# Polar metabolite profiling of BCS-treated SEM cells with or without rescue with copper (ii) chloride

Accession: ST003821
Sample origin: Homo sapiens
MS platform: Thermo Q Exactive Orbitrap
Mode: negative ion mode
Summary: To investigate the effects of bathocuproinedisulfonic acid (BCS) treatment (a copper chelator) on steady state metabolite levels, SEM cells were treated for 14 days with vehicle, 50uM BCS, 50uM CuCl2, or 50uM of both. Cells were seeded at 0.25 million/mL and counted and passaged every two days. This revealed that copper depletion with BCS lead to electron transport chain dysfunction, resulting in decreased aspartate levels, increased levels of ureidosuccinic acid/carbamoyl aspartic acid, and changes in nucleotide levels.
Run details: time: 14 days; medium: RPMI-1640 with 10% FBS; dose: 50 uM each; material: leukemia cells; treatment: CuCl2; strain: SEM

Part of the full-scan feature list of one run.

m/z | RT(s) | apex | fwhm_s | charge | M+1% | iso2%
153.993 | 261 | 1.0e7 | 23 | - | - | -
398.807 | 261 | 2.2e6 | 23 | - | - | -
257.963 | 262 | 7.7e6 | 19 | - | - | -
394.931 | 262 | 6.8e6 | 16 | - | - | -
257.867 | 262 | 5.9e6 | 3 | - | - | -
226.009 | 262 | 3.4e6 | 17 | - | - | -
795.940 | 264 | 2.3e6 | 6 | - | - | -
258.096 | 265 | 6.6e6 | 12 | - | - | -
112.987 | 265 | 5.2e6 | 98 | - | - | -
395.182 | 265 | 4.3e6 | 8 | - | - | -
120.999 | 265 | 3.2e6 | 12 | - | - | -
207.982 | 265 | 3.0e6 | 15 | - | - | -
260.004 | 265 | 3.0e6 | 13 | - | - | -
226.009 | 266 | 3.3e6 | 13 | - | - | -
164.018 | 266 | 2.8e6 | 9 | - | - | -
247.977 | 266 | 2.2e6 | 7 | - | - | -
227.005 | 268 | 2.2e7 | 115 | - | - | -
168.984 | 268 | 1.8e7 | 127 | - | - | -
167.005 | 268 | 3.8e6 | 38 | - | - | -
243.985 | 268 | 3.2e6 | 10 | - | - | -
233.977 | 268 | 3.1e6 | 12 | - | - | -
232.986 | 268 | 2.4e6 | 8 | - | - | -
122.991 | 269 | 6.2e7 | 13 | - | - | -
262.983 | 269 | 3.2e6 | 26 | - | - | -
352.981 | 269 | 2.2e6 | 41 | - | - | -
257.873 | 271 | 1.0e7 | 8 | - | - | -
184.023 | 271 | 3.3e6 | 29 | - | - | -
260.969 | 271 | 3.3e6 | 26 | - | - | -
88.107 | 271 | 2.2e6 | 19 | - | - | -
152.989 | 272 | 2.1e8 | 127 | 1 | 5 | 5
110.991 | 272 | 7.7e7 | 45 | - | - | -
231.982 | 272 | 2.4e7 | 93 | - | - | -
255.981 | 272 | 2.9e6 | 24 | - | - | -
170.991 | 272 | 2.6e6 | 22 | - | - | -
395.050 | 273 | 3.1e6 | 12 | - | - | -
257.993 | 274 | 2.1e7 | 111 | - | - | -
258.000 | 274 | 9.0e6 | 38 | - | - | -
198.002 | 274 | 4.3e6 | 23 | - | - | -
206.990 | 274 | 3.3e6 | 33 | - | - | -
395.173 | 275 | 7.0e6 | 10 | - | - | -
395.000 | 275 | 6.5e6 | 6 | - | - | -
111.994 | 275 | 5.6e6 | 122 | - | - | -
156.959 | 275 | 3.1e6 | 9 | - | - | -
394.993 | 277 | 1.5e7 | 17 | - | - | -
215.995 | 277 | 8.3e6 | 114 | - | - | -
87.997 | 277 | 5.6e6 | 16 | - | - | -
138.991 | 277 | 3.5e6 | 26 | - | - | -
260.007 | 277 | 2.9e6 | 17 | - | - | -
168.046 | 277 | 2.4e6 | 7 | - | - | -
129.019 | 277 | 2.3e6 | 9 | - | - | -
122.991 | 278 | 6.3e7 | 80 | - | - | -
140.982 | 278 | 2.4e7 | 44 | - | - | -
135.986 | 278 | 8.8e6 | 115 | - | - | -
257.963 | 278 | 8.3e6 | 6 | - | - | -
277.975 | 278 | 7.7e6 | 77 | - | - | -
106.996 | 278 | 4.5e6 | 32 | - | - | -
212.018 | 278 | 3.4e6 | 19 | - | - | -
173.007 | 278 | 2.9e6 | 16 | - | - | -
353.974 | 278 | 2.8e6 | 7 | - | - | -
139.030 | 278 | 2.5e6 | 42 | - | - | -
394.945 | 279 | 3.9e7 | 25 | - | - | -
398.807 | 280 | 3.1e6 | 9 | - | - | -
205.982 | 280 | 2.2e6 | 10 | - | - | -
277.991 | 281 | 3.9e6 | 7 | - | - | -
155.976 | 281 | 2.9e6 | 80 | - | - | -
230.982 | 282 | 9.9e6 | 8 | - | - | -
235.977 | 282 | 3.6e6 | 15 | - | - | -
236.969 | 282 | 2.2e6 | 9 | - | - | -
395.183 | 284 | 3.9e6 | 7 | - | - | -
164.989 | 284 | 5.9e6 | 36 | - | - | -
258.096 | 284 | 5.6e6 | 7 | - | - | -
94.996 | 284 | 3.0e6 | 12 | - | - | -
352.981 | 284 | 2.8e6 | 15 | - | - | -
214.995 | 284 | 2.8e6 | 19 | - | - | -
307.022 | 285 | 2.2e6 | 23 | - | - | -
226.009 | 285 | 4.5e6 | 40 | - | - | -
106.996 | 285 | 3.9e6 | 7 | - | - | -
218.990 | 285 | 2.5e6 | 7 | - | - | -
394.760 | 287 | 7.0e6 | 13 | - | - | -
395.050 | 287 | 3.3e6 | 9 | - | - | -
228.978 | 287 | 8.2e6 | 22 | - | - | -
258.088 | 287 | 7.3e6 | 6 | - | - | -
154.995 | 287 | 2.9e6 | 15 | - | - | -
261.990 | 287 | 2.6e6 | 9 | - | - | -
88.107 | 287 | 2.4e6 | 25 | - | - | -
139.985 | 288 | 5.0e6 | 42 | - | - | -
120.999 | 288 | 3.3e6 | 22 | - | - | -
153.989 | 288 | 2.4e6 | 6 | - | - | -
258.018 | 289 | 4.0e6 | 114 | - | - | -
258.000 | 290 | 7.1e6 | 7 | - | - | -
230.990 | 291 | 3.2e7 | 108 | - | - | -
124.994 | 291 | 1.3e7 | 79 | - | - | -
304.978 | 291 | 9.3e6 | 103 | - | - | -
275.972 | 291 | 7.4e6 | 105 | - | - | -
174.002 | 291 | 4.4e6 | 28 | - | - | -
199.991 | 291 | 3.4e6 | 7 | - | - | -
353.974 | 291 | 2.3e6 | 9 | - | - | -
138.942 | 291 | 2.2e6 | 6 | - | - | -
87.885 | 293 | 2.2e7 | 55 | - | - | -
244.974 | 293 | 1.2e7 | 104 | - | - | -
172.023 | 293 | 1.1e7 | 115 | - | - | -
228.997 | 293 | 5.3e6 | 3 | - | - | -
260.006 | 293 | 3.6e6 | 26 | - | - | -
241.974 | 293 | 2.7e6 | 10 | - | - | -
139.989 | 294 | 3.3e7 | 116 | - | - | -
245.982 | 294 | 1.8e7 | 103 | - | - | -
274.980 | 294 | 1.0e7 | 108 | - | - | -
260.969 | 294 | 3.9e6 | 9 | - | - | -
255.980 | 294 | 3.5e6 | 35 | - | - | -
261.974 | 294 | 3.3e6 | 9 | - | - | -
138.968 | 294 | 3.3e6 | 16 | - | - | -
212.018 | 294 | 3.2e6 | 7 | - | - | -
204.979 | 296 | 1.1e7 | 109 | - | - | -
257.963 | 296 | 9.9e6 | 15 | - | - | -
394.931 | 296 | 8.7e6 | 33 | - | - | -
138.991 | 296 | 4.0e6 | 15 | - | - | -
367.008 | 296 | 3.1e6 | 47 | - | - | -
218.990 | 296 | 2.9e6 | 9 | - | - | -
391.180 | 296 | 2.8e6 | 19 | - | - | -
261.990 | 296 | 2.4e6 | 7 | - | - | -
140.982 | 297 | 2.3e7 | 12 | - | - | -
201.021 | 297 | 4.5e6 | 47 | - | - | -
199.991 | 297 | 3.5e6 | 6 | - | - | -
263.972 | 297 | 2.6e6 | 29 | - | - | -
350.965 | 297 | 2.3e6 | 12 | - | - | -
395.184 | 298 | 4.9e6 | 7 | - | - | -
87.997 | 298 | 8.5e6 | 9 | - | - | -
185.969 | 298 | 8.2e6 | 89 | - | - | -
197.481 | 298 | 6.1e6 | 25 | - | - | -
352.981 | 298 | 3.6e6 | 12 | - | - | -
154.994 | 298 | 3.0e6 | 10 | - | - | -
257.959 | 300 | 1.1e7 | 104 | - | - | -
258.095 | 300 | 5.8e6 | 3 | - | - | -
262.989 | 300 | 3.0e6 | 4 | - | - | -
88.107 | 300 | 3.0e6 | 15 | - | - | -
232.974 | 301 | 3.7e7 | 114 | - | - | -
228.008 | 301 | 2.9e6 | 26 | - | - | -
188.984 | 301 | 2.5e6 | 7 | - | - | -
309.985 | 303 | 7.8e6 | 76 | - | - | -
257.981 | 303 | 3.4e9 | 116 | 1 | 14 | -
229.987 | 303 | 2.5e8 | 114 | - | - | -
228.013 | 303 | 1.7e7 | 112 | - | - | -
352.971 | 303 | 1.4e7 | 101 | 1 | 10 | -
395.176 | 303 | 8.8e6 | 13 | 1 | 14 | -
380.986 | 303 | 2.9e6 | 14 | - | - | -
212.984 | 304 | 7.0e6 | 95 | - | - | -
154.997 | 304 | 2.3e6 | 6 | - | - | -
247.977 | 304 | 2.2e6 | 14 | - | - | -
257.875 | 306 | 8.8e6 | 13 | - | - | -
234.969 | 306 | 5.7e6 | 11 | - | - | -
139.023 | 306 | 4.1e6 | 92 | - | - | -
207.982 | 306 | 3.4e6 | 36 | - | - | -
88.107 | 306 | 2.9e6 | 6 | - | - | -
231.990 | 307 | 3.2e7 | 109 | - | - | -
173.007 | 307 | 4.2e6 | 12 | - | - | -
199.991 | 307 | 3.2e6 | 9 | - | - | -
202.987 | 307 | 2.7e6 | 16 | - | - | -
198.986 | 307 | 2.5e6 | 15 | - | - | -
303.975 | 309 | 5.8e7 | 109 | - | - | -
233.982 | 309 | 3.0e7 | 105 | - | - | -
258.000 | 309 | 9.8e6 | 57 | - | - | -
258.088 | 309 | 9.5e6 | 9 | - | - | -
201.002 | 309 | 6.6e6 | 96 | - | - | -
305.970 | 309 | 6.2e6 | 52 | - | - | -
120.999 | 309 | 2.5e6 | 9 | - | - | -
217.987 | 310 | 1.5e7 | 115 | - | - | -
153.992 | 310 | 9.8e6 | 7 | - | - | -
398.809 | 310 | 3.0e6 | 16 | - | - | -
139.029 | 310 | 2.2e6 | 6 | - | - | -
153.992 | 312 | 9.7e6 | 12 | - | - | -
197.977 | 312 | 5.7e6 | 25 | - | - | -
123.994 | 312 | 5.2e6 | 118 | - | - | -
188.984 | 312 | 4.1e6 | 9 | - | - | -
262.984 | 312 | 3.6e6 | 43 | - | - | -
367.008 | 313 | 2.2e6 | 12 | - | - | -
258.096 | 313 | 6.5e6 | 6 | - | - | -
147.030 | 313 | 5.6e6 | 17 | - | - | -
214.995 | 313 | 3.3e6 | 6 | - | - | -
106.996 | 314 | 5.0e6 | 58 | - | - | -
138.968 | 314 | 3.5e6 | 10 | - | - | -
261.989 | 314 | 2.3e6 | 7 | - | - | -
138.943 | 314 | 2.2e6 | 22 | - | - | -
87.884 | 316 | 8.2e6 | 25 | - | - | -
398.967 | 316 | 7.3e6 | 76 | - | - | -
189.992 | 316 | 6.0e6 | 103 | - | - | -
123.986 | 316 | 3.9e6 | 89 | - | - | -
257.945 | 317 | 5.1e6 | 106 | - | - | -
277.991 | 317 | 4.7e6 | 6 | - | - | -
153.992 | 317 | 9.9e6 | 7 | - | - | -
394.931 | 317 | 9.7e6 | 12 | - | - | -
257.963 | 317 | 8.9e6 | 51 | - | - | -
261.995 | 317 | 6.1e6 | 42 | - | - | -
232.986 | 317 | 4.6e6 | 6 | - | - | -
394.745 | 317 | 4.1e6 | 6 | - | - | -
257.865 | 317 | 3.3e6 | 7 | - | - | -
391.177 | 319 | 2.9e6 | 13 | - | - | -
262.988 | 319 | 2.5e6 | 10 | - | - | -
169.992 | 319 | 3.1e8 | 116 | - | - | -
138.020 | 319 | 5.4e7 | 114 | - | - | -
196.979 | 319 | 4.2e7 | 116 | - | - | -
